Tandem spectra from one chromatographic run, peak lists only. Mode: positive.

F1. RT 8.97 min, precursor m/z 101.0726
[100.0759, 16.4],[101.0698, 100.0],[101.5067, 2.8]

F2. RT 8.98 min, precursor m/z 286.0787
[121.1222, 25.0],[150.9391, 22.8],[183.0650, 3.5],[185.8749, 23.1],[194.8685, 27.6],[228.1186, 100.0],[230.8730, 13.5],[239.1544, 17.3],[243.8855, 42.9],[244.1536, 26.9],[244.8840, 16.7],[245.8723, 20.8],[263.8888, 28.5],[266.1032, 30.8],[268.0776, 21.2],[270.7668, 21.5],[284.0657, 21.2],[284.2834, 16.3],[286.0800, 16.0]

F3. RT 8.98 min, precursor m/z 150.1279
[119.0833, 23.5],[132.0070, 22.9],[150.1302, 100.0]

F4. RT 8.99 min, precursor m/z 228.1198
[109.1018, 8.3],[127.9648, 11.4],[136.1228, 9.7],[159.9507, 11.1],[186.9844, 6.8],[188.9047, 6.6],[228.1205, 100.0]

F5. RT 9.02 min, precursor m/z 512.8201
[148.9410, 8.1],[150.1000, 37.4],[178.0053, 38.7],[181.8748, 28.8],[208.8808, 36.9],[228.1236, 100.0],[260.8203, 34.2],[270.8101, 23.4],[300.3141, 40.6],[307.1461, 25.7],[315.2326, 39.6],[363.7917, 5.0],[381.1641, 49.6],[453.7765, 26.1],[471.8521, 17.1],[472.1441, 14.9],[492.8001, 29.3],[497.9190, 8.6],[510.5590, 32.4],[511.2892, 11.7]

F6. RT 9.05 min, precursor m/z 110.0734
[89.5057, 19.2],[110.0758, 100.0]

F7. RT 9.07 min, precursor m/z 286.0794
[148.1205, 8.0],[152.1514, 19.0],[202.8620, 8.6],[215.8802, 8.2],[218.8890, 14.1],[223.9054, 3.3],[225.8875, 9.6],[228.1198, 100.0],[229.1321, 9.2],[261.8950, 22.5]

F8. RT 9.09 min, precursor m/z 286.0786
[120.0577, 23.8],[202.8700, 13.0],[205.1335, 5.4],[215.8727, 12.2],[217.8946, 21.3],[228.1203, 100.0],[228.1893, 4.2],[231.9323, 6.5],[233.9057, 16.1],[243.8857, 14.7],[244.8848, 22.7],[256.9267, 20.7],[261.8981, 47.0],[263.8872, 25.2],[279.9060, 17.3],[280.2715, 5.1],[286.0809, 14.2]

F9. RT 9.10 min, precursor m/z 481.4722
[144.8187, 38.4],[178.0182, 21.6],[197.2056, 33.6],[206.1412, 20.8],[210.1474, 37.6],[224.1268, 26.0],[226.2125, 22.8],[228.1243, 35.2],[250.8160, 24.0],[254.8150, 18.4],[259.1357, 7.2],[273.0677, 26.8],[281.2904, 24.0],[282.1856, 4.8],[310.2119, 26.0],[327.3751, 9.2],[465.2372, 35.2],[481.4690, 100.0]

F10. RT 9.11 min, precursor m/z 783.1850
[178.8988, 3.7],[219.1192, 3.4],[249.1682, 3.1],[282.0504, 5.5],[299.0606, 5.1],[314.0192, 3.1],[344.0581, 3.6],[356.0646, 3.5],[357.0671, 6.2],[358.0748, 3.2],[359.0718, 6.7],[372.1101, 6.8],[373.0908, 4.2],[374.0944, 3.1],[375.1039, 5.6],[430.0788, 4.4],[448.1220, 3.0],[450.0014, 3.5],[521.3732, 3.1],[719.0054, 3.9],[781.1852, 100.0],[783.1838, 67.6]

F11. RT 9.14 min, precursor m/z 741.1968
[210.0448, 40.4],[221.0861, 27.7],[226.0382, 31.9],[262.1014, 25.8],[266.9978, 28.9],[267.0428, 32.3],[281.0521, 68.1],[282.0501, 39.2],[299.0637, 60.0],[300.0664, 59.6],[321.9813, 33.8],[341.0238, 42.3],[355.0698, 32.3],[356.0671, 26.9],[401.0109, 34.6],[411.1897, 28.5],[415.0301, 54.2],[429.0956, 100.0],[461.0964, 40.0],[465.2387, 27.7],[503.1078, 89.2],[504.1292, 31.9]

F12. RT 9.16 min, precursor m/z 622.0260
[195.9844, 7.1],[228.1219, 8.9],[229.1207, 7.5],[243.9489, 7.4],[249.9108, 8.9],[269.9326, 15.9],[311.3028, 5.7],[406.0001, 12.0],[423.0201, 5.7],[442.0695, 8.2],[450.9915, 6.1],[458.3018, 8.0],[475.9888, 5.7],[476.8990, 5.9],[499.8895, 7.4],[505.8615, 6.7],[554.0683, 9.6],[561.5397, 6.2],[585.3322, 6.8],[619.4202, 6.6],[620.3749, 7.7],[622.0314, 100.0]

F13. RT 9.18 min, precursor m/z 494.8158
[80.9493, 22.3],[117.0063, 27.2],[190.8685, 30.7],[201.8666, 24.7],[217.1051, 26.8],[223.8892, 21.3],[228.1207, 35.9],[236.8715, 23.7],[248.8627, 24.4],[290.8033, 35.2],[325.0139, 22.3],[325.2158, 28.6],[326.7279, 20.6],[359.8200, 25.8],[362.2935, 20.2],[363.8021, 37.3],[379.8271, 21.6],[381.7991, 26.5],[417.7081, 26.8],[453.8004, 27.9],[454.8241, 23.0],[471.7955, 100.0]

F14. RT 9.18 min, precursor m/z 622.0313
[184.9684, 8.8],[228.1131, 9.3],[248.9749, 8.5],[255.1608, 8.5],[267.9212, 9.8],[269.9628, 15.3],[301.1017, 9.3],[311.9573, 11.8],[324.3190, 8.9],[333.3209, 8.3],[393.9647, 13.0],[393.9959, 7.5],[395.0042, 10.3],[401.9845, 7.1],[414.9807, 8.5],[452.0223, 10.1],[474.8860, 13.4],[475.9711, 9.0],[477.9894, 9.1],[496.8673, 11.6],[524.3623, 11.3],[622.0261, 100.0]

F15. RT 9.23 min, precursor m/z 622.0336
[138.9080, 10.1],[186.0074, 6.7],[228.9154, 5.8],[233.9158, 7.1],[265.9484, 5.0],[271.9304, 7.3],[310.9985, 6.5],[329.9579, 7.8],[349.9664, 5.0],[351.9654, 6.0],[393.9803, 9.3],[415.9675, 4.7],[454.9943, 6.6],[457.9554, 6.2],[475.9842, 4.7],[476.9802, 5.7],[495.7053, 5.8],[540.0208, 5.7],[588.5032, 6.0],[619.2681, 5.0],[619.5212, 7.3],[622.0269, 100.0]

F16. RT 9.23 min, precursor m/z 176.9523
[116.9075, 5.0],[135.9283, 100.0],[141.7199, 5.0]

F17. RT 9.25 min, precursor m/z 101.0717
[100.0725, 10.0],[101.0713, 100.0]

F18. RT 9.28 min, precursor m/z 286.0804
[176.8589, 11.4],[210.8853, 8.2],[217.8829, 9.1],[220.8507, 5.4],[222.0032, 14.2],[224.1503, 16.6],[228.1206, 100.0],[229.1178, 8.8],[229.1356, 8.3],[231.8747, 11.3],[239.8718, 11.1],[243.8869, 31.3],[243.9559, 10.4],[244.8767, 7.8],[257.9201, 9.8],[261.8931, 8.6],[263.8953, 9.6],[271.1179, 7.2],[279.9792, 7.7],[284.2919, 5.2]

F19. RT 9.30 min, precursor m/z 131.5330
[100.0152, 54.6],[108.0229, 30.7],[111.0239, 54.6],[116.9608, 32.2],[121.9685, 100.0]

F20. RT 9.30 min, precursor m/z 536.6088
[212.1537, 7.3],[229.8112, 11.6],[274.8005, 9.7],[281.3001, 11.8],[282.2767, 48.3],[289.7932, 8.6],[290.8278, 7.6],[299.3038, 7.9],[316.7938, 12.3],[354.9664, 7.0],[381.8111, 15.4],[392.8394, 7.4],[408.7802, 11.0],[408.8029, 11.7],[426.8075, 8.4],[447.7606, 7.0],[453.7881, 27.3],[454.7932, 8.0],[471.7938, 27.5],[489.8033, 19.4],[512.8180, 7.2],[536.6142, 100.0]

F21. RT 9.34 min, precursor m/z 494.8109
[139.0502, 30.2],[209.8835, 46.6],[228.1243, 90.3],[230.8065, 29.4],[240.2314, 28.1],[247.8030, 30.2],[267.1214, 29.4],[274.8018, 66.8],[274.8372, 38.2],[275.7963, 33.6],[316.0384, 41.6],[318.7943, 48.3],[319.8000, 52.1],[320.0228, 63.0],[412.0086, 44.1],[417.0412, 29.4],[420.2369, 24.8],[444.0603, 39.9],[453.7843, 50.0],[471.7921, 100.0],[472.8047, 37.0],[489.8057, 82.4]

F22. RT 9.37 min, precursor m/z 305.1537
[136.0849, 100.0],[149.1316, 90.2],[175.0552, 75.5],[200.1247, 64.7],[242.0443, 78.5],[245.8542, 10.8],[252.9067, 95.1],[262.0557, 58.8],[285.2776, 52.9],[302.1252, 17.7],[303.1441, 50.0]

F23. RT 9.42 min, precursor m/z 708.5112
[251.0474, 10.1],[297.0844, 8.7],[306.3349, 9.5],[307.0599, 9.0],[327.0756, 18.4],[328.0882, 9.1],[329.0809, 10.5],[346.0298, 8.9],[383.1394, 30.5],[439.1992, 85.7],[440.2014, 9.9],[495.2684, 84.2],[514.8572, 12.0],[551.3269, 55.7],[552.3455, 30.6],[607.3906, 33.1],[608.3945, 17.0],[609.4113, 9.5],[663.4462, 90.9],[664.4587, 38.6],[669.4647, 10.4],[708.5070, 100.0]

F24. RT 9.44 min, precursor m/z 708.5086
[251.0477, 10.3],[300.9524, 9.1],[327.0777, 25.5],[337.1036, 9.4],[383.1380, 14.3],[384.1445, 13.6],[439.2000, 63.1],[440.2086, 10.0],[495.2701, 100.0],[496.2718, 37.1],[551.3300, 53.0],[551.5067, 8.4],[552.3243, 28.8],[607.3977, 56.0],[608.3939, 13.8],[663.4565, 45.1],[664.4583, 45.5],[665.4611, 16.4],[669.4586, 12.7],[670.4677, 13.3],[678.6116, 9.2],[705.4806, 11.4]

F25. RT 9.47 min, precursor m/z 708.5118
[219.0727, 15.5],[276.9039, 14.7],[307.1110, 15.3],[327.0770, 41.6],[376.0546, 14.5],[439.2034, 38.4],[440.2025, 15.7],[447.1302, 15.1],[495.2622, 100.0],[500.1802, 17.5],[536.3070, 13.9],[537.2927, 14.9],[551.3229, 58.6],[553.3323, 18.5],[555.0010, 13.5],[607.3901, 43.4],[608.4109, 16.3],[663.4569, 57.4],[664.4611, 55.8],[669.4772, 17.3],[687.4742, 18.5],[708.5092, 97.0]

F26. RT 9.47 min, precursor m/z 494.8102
[240.9824, 19.1],[241.1157, 18.2],[244.7950, 16.9],[246.8121, 29.1],[273.7881, 20.8],[276.7842, 24.9],[280.8688, 16.0],[282.7954, 16.2],[316.7957, 28.3],[318.7899, 36.1],[330.8248, 14.3],[334.7807, 18.4],[361.1293, 22.8],[370.9738, 23.2],[381.8049, 39.9],[423.8584, 16.0],[453.7831, 17.2],[471.7985, 100.0],[472.7926, 15.7],[472.8235, 19.1],[474.4259, 14.8],[489.8001, 48.7]

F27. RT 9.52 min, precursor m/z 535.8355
[98.9833, 21.4],[200.8752, 20.9],[218.8647, 21.6],[274.7894, 20.6],[275.8016, 25.6],[281.3004, 25.3],[282.2803, 86.2],[290.7993, 43.7],[318.7916, 63.9],[320.0130, 22.6],[332.7801, 22.9],[361.7938, 24.8],[363.7910, 100.0],[408.7858, 32.7],[449.8172, 32.7],[453.7837, 64.8],[454.7786, 24.3],[471.7970, 33.9],[489.8089, 52.3],[490.8041, 24.1],[494.8077, 23.8],[512.8229, 25.1]

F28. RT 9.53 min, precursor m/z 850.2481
[223.0675, 14.2],[225.0418, 11.1],[266.9977, 26.9],[281.0501, 29.3],[297.0850, 18.2],[299.0628, 17.9],[341.0195, 37.5],[342.0206, 15.9],[355.0722, 100.0],[356.0664, 30.8],[357.0693, 34.0],[359.0335, 9.8],[371.1011, 43.6],[372.0985, 15.7],[373.1031, 15.8],[374.1048, 9.6],[429.0916, 23.4],[430.1088, 9.9],[445.1172, 47.9],[446.1298, 20.8],[817.2031, 11.0],[850.2531, 18.3]

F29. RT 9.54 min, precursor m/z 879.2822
[117.0915, 29.8],[191.1097, 17.7],[228.1215, 19.4],[285.0085, 20.1],[297.0851, 16.4],[311.2915, 36.8],[344.9705, 24.1],[355.0627, 21.7],[371.0891, 18.4],[372.1133, 25.1],[373.0904, 16.7],[402.9809, 18.7],[424.7807, 23.1],[446.1135, 21.1],[502.0447, 24.7],[503.1010, 28.4],[521.8848, 17.7],[672.0812, 19.1],[768.9214, 16.7],[797.6979, 16.1],[822.0322, 17.7],[879.2867, 100.0]

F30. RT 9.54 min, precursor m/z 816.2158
[221.0856, 24.7],[223.0864, 15.2],[225.0414, 16.7],[239.0960, 14.1],[266.9991, 13.0],[281.0529, 19.8],[281.0865, 11.0],[282.0460, 10.8],[285.0081, 12.1],[295.1085, 9.0],[299.0631, 12.4],[300.0628, 12.7],[326.9696, 9.1],[341.0142, 12.4],[344.9786, 13.4],[355.0659, 100.0],[356.0723, 35.6],[357.0670, 42.8],[429.0870, 36.2],[430.0845, 10.2],[503.1046, 13.5],[577.1109, 9.5]

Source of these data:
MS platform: maXis
Sample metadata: run type: blank
Title: skin swabs
MassIVE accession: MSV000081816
